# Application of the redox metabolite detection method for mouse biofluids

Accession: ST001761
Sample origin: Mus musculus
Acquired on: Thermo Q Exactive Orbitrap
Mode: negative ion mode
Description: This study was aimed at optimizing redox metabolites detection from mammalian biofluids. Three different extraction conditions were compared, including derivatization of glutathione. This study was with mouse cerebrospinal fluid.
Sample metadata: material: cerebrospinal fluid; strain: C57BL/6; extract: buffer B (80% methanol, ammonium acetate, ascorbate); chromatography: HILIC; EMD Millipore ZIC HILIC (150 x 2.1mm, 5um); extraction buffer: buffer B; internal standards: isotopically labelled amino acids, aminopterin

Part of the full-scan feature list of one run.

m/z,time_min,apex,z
141.019,6.24,6.4e4,-
419.021,6.24,4.9e4,-
271.007,6.24,4.2e4,-
288.992,6.24,3.9e4,-
128.997,6.24,2.6e4,-
96.009,6.24,2.2e4,-
607.053,6.24,2.1e4,-
136.974,6.24,1.7e4,-
252.073,6.24,1.7e4,-
180.976,6.27,8.8e4,-
157.014,6.27,7.6e4,-
128.007,6.27,5.1e4,-
272.002,6.27,4.9e4,-
146.046,6.27,4.4e4,-
309.009,6.27,4.1e4,-
93.019,6.27,3.6e4,-
230.952,6.27,3.4e4,-
265.002,6.27,3.4e4,-
106.981,6.27,3.1e4,-
272.972,6.27,2.9e4,-
207.139,6.27,2.8e4,-
194.082,6.27,2.7e4,-
172.025,6.27,2.6e4,-
149.995,6.27,2.4e4,-
283.256,6.27,2.2e4,-
317.019,6.27,2.2e4,-
256.966,6.27,1.7e4,-
277.057,6.27,1.5e4,-
98.001,6.29,4.0e4,-
221.182,6.29,2.7e4,-
173.118,6.29,2.5e4,-
123.045,6.29,2.0e4,-
197.155,6.29,2.0e4,-
295.264,6.29,1.5e4,-
201.077,6.32,1.8e4,-
149.989,6.32,1.7e4,-
465.305,6.32,1.7e4,-
199.134,6.34,2.7e4,-
153.092,6.34,2.1e4,-
173.046,6.34,2.1e4,-
280.207,6.34,1.9e4,-
166.015,6.34,1.8e4,-
390.958,6.34,1.7e4,-
80.012,6.34,1.5e4,-
187.018,6.37,4.7e4,-
253.047,6.37,3.1e4,-
221.155,6.37,2.2e4,-
212.075,6.37,2.0e4,-
203.020,6.37,2.0e4,-
126.092,6.37,1.9e4,-
225.150,6.37,1.9e4,-
163.076,6.37,1.9e4,-
74.994,6.37,1.7e4,-
292.192,6.37,1.7e4,-
307.195,6.37,1.6e4,-
86.025,6.37,1.6e4,-
189.040,6.39,6.9e4,-
130.999,6.39,3.1e4,-
119.035,6.39,2.9e4,-
234.158,6.39,2.5e4,-
321.211,6.39,2.5e4,-
149.061,6.39,2.2e4,-
180.989,6.39,2.1e4,-
197.958,6.39,1.9e4,-
116.935,6.39,1.8e4,-
130.051,6.39,1.5e4,-
138.942,6.42,2.3e4,-
227.129,6.42,2.2e4,-
265.164,6.42,2.1e4,-
267.144,6.42,1.5e4,-
93.019,6.44,3.6e4,-
159.066,6.44,3.2e4,-
131.035,6.47,4.1e4,-
166.023,6.47,2.7e4,-
211.134,6.47,2.6e4,-
91.040,6.47,2.5e4,-
168.013,6.47,1.8e4,-
166.051,6.47,1.8e4,-
97.030,6.47,1.7e4,-
328.926,6.47,1.7e4,-
151.051,6.47,1.5e4,-
228.999,6.49,5.9e4,-
151.077,6.49,2.6e4,-
221.118,6.49,1.5e4,-
236.005,6.52,2.4e4,-
226.997,6.52,2.2e4,-
201.113,6.52,2.2e4,-
238.128,6.52,1.8e4,-
166.044,6.52,1.5e4,-
134.048,6.54,4.0e4,-
93.019,6.54,3.2e4,-
167.038,6.54,3.0e4,-
207.012,6.54,1.9e4,-
112.999,6.54,1.8e4,-
156.943,6.57,5.2e4,-
132.868,6.57,2.9e4,-
134.865,6.57,2.0e4,-
130.023,6.57,1.8e4,-
180.034,6.57,1.8e4,-
113.036,6.57,1.7e4,-
